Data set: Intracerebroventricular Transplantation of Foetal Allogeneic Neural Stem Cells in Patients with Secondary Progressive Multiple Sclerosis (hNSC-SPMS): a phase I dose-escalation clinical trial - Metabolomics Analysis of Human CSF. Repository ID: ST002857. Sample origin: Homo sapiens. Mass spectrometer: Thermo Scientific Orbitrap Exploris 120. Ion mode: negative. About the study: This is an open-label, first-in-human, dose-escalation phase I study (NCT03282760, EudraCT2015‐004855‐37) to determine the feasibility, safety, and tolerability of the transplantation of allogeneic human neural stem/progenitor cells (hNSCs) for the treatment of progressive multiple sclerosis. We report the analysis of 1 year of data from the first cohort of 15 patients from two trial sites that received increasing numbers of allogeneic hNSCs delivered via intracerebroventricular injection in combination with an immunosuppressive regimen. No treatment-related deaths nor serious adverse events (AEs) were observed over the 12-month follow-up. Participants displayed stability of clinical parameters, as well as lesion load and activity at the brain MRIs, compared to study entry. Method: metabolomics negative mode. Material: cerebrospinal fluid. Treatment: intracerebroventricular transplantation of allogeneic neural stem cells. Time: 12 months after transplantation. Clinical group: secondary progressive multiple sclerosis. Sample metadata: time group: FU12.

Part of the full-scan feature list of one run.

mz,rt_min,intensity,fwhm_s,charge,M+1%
640.4581,0.73,3.4e5,6,-,-
690.9034,0.73,2.8e5,6,-,-
854.9090,0.73,2.8e5,7,-,-
763.9655,0.73,2.8e5,6,-,-
525.0168,0.73,2.5e5,4,-,-
512.9866,0.73,2.5e5,6,-,-
720.8931,0.73,2.1e5,6,-,-
822.9821,0.73,1.7e5,4,-,-
622.9161,0.74,1.2e6,6,-,-
91.0221,0.74,1.2e6,6,-,-
802.9535,0.74,1.1e6,6,-,-
442.9926,0.74,7.6e5,8,-,-
632.9489,0.74,5.7e5,7,-,-
164.9781,0.74,5.5e5,7,-,-
640.9638,0.74,4.8e5,6,-,-
950.9279,0.74,4.3e5,7,-,-
696.9326,0.74,3.5e5,7,-,-
572.9754,0.74,3.3e5,4,-,-
74.9619,0.74,3.3e5,3,-,-
384.9508,0.74,3.2e5,5,-,-
697.9114,0.74,2.9e5,6,-,-
127.0378,0.74,2.3e5,7,-,-
626.9668,0.74,2.2e5,3,-,-
580.4677,0.74,2.0e5,3,-,-
572.9586,0.74,1.9e5,4,-,-
594.9479,0.74,1.9e5,4,-,-
428.9770,0.74,1.8e5,3,-,-
679.9487,0.74,1.8e5,2,-,-
443.0135,0.74,1.7e5,3,-,-
436.9643,0.74,8.0e5,8,-,-
656.9118,0.74,4.3e5,4,-,-
705.9254,0.74,4.2e5,5,-,-
654.9210,0.74,3.6e5,7,-,-
347.0199,0.74,2.9e5,6,-,-
326.9663,0.74,2.9e5,5,-,-
509.9438,0.74,2.8e5,6,-,-
458.9098,0.74,2.8e5,4,-,-
582.9220,0.74,2.7e5,3,-,-
850.8755,0.74,2.7e5,6,-,-
778.9345,0.74,2.5e5,6,-,-
565.9401,0.74,2.5e5,6,-,-
812.8979,0.74,2.1e5,5,-,-
842.8884,0.74,2.1e5,4,-,-
553.9465,0.74,2.0e5,5,-,-
592.4487,0.74,1.7e5,1,-,-
630.9028,0.74,1.6e5,4,-,-
643.9849,0.74,1.5e5,3,-,-
551.4470,0.74,1.4e5,2,-,-
638.9472,0.74,1.5e6,6,-,-
744.9116,0.74,7.8e5,6,-,-
354.9611,0.74,6.3e5,6,-,-
908.9178,0.74,5.1e5,6,-,-
664.9254,0.74,3.8e5,6,-,-
736.9242,0.74,3.0e5,2,-,-
772.9064,0.74,2.9e5,6,-,-
671.9047,0.74,2.5e5,5,-,-
844.8778,0.74,2.5e5,5,-,-
869.9297,0.74,2.1e5,5,-,-
574.9523,0.74,1.8e5,4,-,-
498.9025,0.74,1.7e5,4,-,-
93.0207,0.74,1.5e5,4,-,-
720.9504,0.75,1.2e6,6,-,-
618.9510,0.75,1.1e6,6,-,-
577.9495,0.75,9.7e5,6,-,-
548.9570,0.75,6.2e5,7,-,-
745.9208,0.75,6.1e5,3,-,-
728.8805,0.75,6.1e5,6,-,-
329.9878,0.75,4.6e5,8,-,-
660.4545,0.75,4.6e5,5,-,-
667.9396,0.75,4.1e5,6,-,-
803.9592,0.75,3.2e5,6,-,-
578.4512,0.75,3.2e5,6,-,-
546.4744,0.75,3.0e5,5,-,-
586.9327,0.75,2.9e5,4,-,-
558.4549,0.75,2.9e5,6,-,-
615.9084,0.75,2.9e5,4,-,-
884.8986,0.75,2.8e5,6,-,-
494.9949,0.75,2.6e5,4,-,-
818.9266,0.75,2.5e5,6,-,-
244.9631,0.75,2.3e5,5,-,-
429.0231,0.75,2.3e5,6,-,-
544.9637,0.75,2.3e5,4,-,-
587.9801,0.75,2.2e5,5,-,-
248.9855,0.75,2.1e5,5,-,-
382.9560,0.75,2.0e5,5,-,-
138.9990,0.75,1.9e5,5,-,-
560.9090,0.75,1.9e5,6,-,-
565.9273,0.75,1.8e5,1,-,-
572.9181,0.75,1.8e5,4,-,-
674.4519,0.75,1.7e5,3,-,-
115.0013,0.75,1.7e5,2,-,-
900.9298,0.75,1.6e5,5,-,-
412.9457,0.75,1.5e5,2,-,-
610.9354,0.75,8.4e5,6,1,56
662.9086,0.75,7.3e5,6,-,-
589.9301,0.75,6.2e5,6,-,-
652.9443,0.75,5.2e5,6,-,-
483.9658,0.75,3.5e5,6,-,-
585.9654,0.75,3.2e5,4,-,-
618.9231,0.75,3.1e5,5,-,-
818.8998,0.75,3.0e5,2,-,-
638.9191,0.75,3.0e5,5,-,-
717.9070,0.75,2.9e5,5,-,-
551.9529,0.75,2.3e5,3,-,-
752.8416,0.75,2.2e5,3,-,-
932.8785,0.75,2.1e5,5,-,-
604.9349,0.75,1.9e5,3,-,-
650.8992,0.75,1.8e5,5,-,-
680.9174,0.75,1.7e5,6,-,-
556.9442,0.76,1.2e6,7,-,-
892.8865,0.76,5.0e5,6,-,-
466.9538,0.76,4.9e5,8,-,-
528.9323,0.76,4.8e5,6,-,-
607.4721,0.76,3.9e5,5,-,-
581.9146,0.76,3.9e5,6,-,-
642.9124,0.76,3.5e5,6,-,-
675.8983,0.76,3.2e5,6,-,-
695.8946,0.76,2.7e5,4,-,-
562.9258,0.76,2.6e5,7,-,-
769.8810,0.76,2.4e5,6,-,-
859.9010,0.76,2.4e5,5,-,-
750.8944,0.76,2.2e5,6,-,-
974.8889,0.76,1.5e5,4,-,-
360.9895,0.76,7.3e5,8,-,-
536.9479,0.76,7.0e5,6,2,46
569.9339,0.76,7.0e5,6,-,-
100.9856,0.76,6.9e5,12,-,-
579.9664,0.76,6.6e5,6,-,-
810.8833,0.76,5.6e5,6,-,-
120.0316,0.76,3.1e5,5,-,-
716.8996,0.76,2.9e5,5,-,-
553.9595,0.76,2.7e5,5,-,-
475.9501,0.76,2.4e5,5,-,-
709.8924,0.76,1.9e5,6,-,-
672.9116,0.76,1.4e5,2,-,-
663.9177,0.77,5.7e5,6,2,40
100.0098,0.77,4.2e5,6,-,-
757.9012,0.77,3.8e5,6,-,-
580.9055,0.77,3.8e5,7,-,-
495.9463,0.77,3.3e5,4,-,-
601.9107,0.77,3.0e5,6,-,-
738.9135,0.77,2.9e5,6,-,-
654.8927,0.77,2.8e5,5,-,-
517.9570,0.77,2.8e5,6,-,-
507.9271,0.77,2.6e5,5,-,-
608.9004,0.77,2.2e5,5,-,-
660.9312,0.77,2.2e5,4,-,-
517.4534,0.77,2.1e5,4,-,-
576.9978,0.77,1.5e5,4,-,-
704.9191,0.77,1.5e6,6,-,-
504.9711,0.77,7.5e5,6,-,-
671.9332,0.77,7.3e5,6,-,-
826.9146,0.77,6.2e5,6,-,-
369.9801,0.77,3.4e5,7,-,-
736.8962,0.77,3.0e5,5,-,-
634.0388,0.77,2.5e5,4,-,-
544.9351,0.77,2.5e5,5,-,-
577.9208,0.77,2.4e5,4,-,-
779.9144,0.77,2.2e5,6,-,-
129.0193,0.77,2.1e5,4,-,-
529.9400,0.77,2.0e5,5,-,-
428.9769,0.77,1.8e5,2,-,-
791.8959,0.77,1.8e5,5,-,-
264.0158,0.78,6.3e5,7,-,-
603.9278,0.78,3.8e5,5,-,-
570.9415,0.78,3.6e5,6,-,-
830.8804,0.78,2.6e5,1,-,-
631.4333,0.78,2.4e5,4,-,-
634.8964,0.78,2.0e5,5,-,-
525.4691,0.78,2.0e5,3,-,-
691.9017,0.78,1.9e5,6,-,-
760.8854,0.78,1.7e5,3,-,-
871.8818,0.78,1.4e5,2,-,-
762.9609,0.78,1.3e6,7,-,-
786.9220,0.78,1.3e6,6,-,-
606.9705,0.78,1.0e6,6,-,-
627.9758,0.78,8.7e5,6,1,21
868.9250,0.78,8.7e5,6,-,-
524.9675,0.78,7.0e5,6,-,-
599.4568,0.78,4.7e5,6,-,-
765.9169,0.78,4.2e5,5,-,-
724.9154,0.78,4.1e5,6,-,-
659.9251,0.78,3.4e5,4,-,-
688.9456,0.78,3.1e5,3,-,-
585.9364,0.78,3.1e5,6,-,-
553.9882,0.78,3.1e5,6,-,-
777.8971,0.78,2.8e5,6,-,-
611.4371,0.78,2.7e5,6,-,-
753.9074,0.78,2.5e5,6,-,-
606.9287,0.78,2.3e5,2,-,-
713.4365,0.78,2.1e5,5,-,-
570.4354,0.78,2.1e5,4,-,-
880.9062,0.78,1.9e5,6,-,-
241.0564,0.78,1.7e5,63,-,-
689.4753,0.78,1.7e5,2,-,-
639.9565,0.78,9.6e5,7,-,-
647.9716,0.78,9.4e5,5,-,-
545.9727,0.78,8.5e5,7,-,-
630.9319,0.78,8.3e5,6,-,-
692.9385,0.78,7.9e5,5,1,55
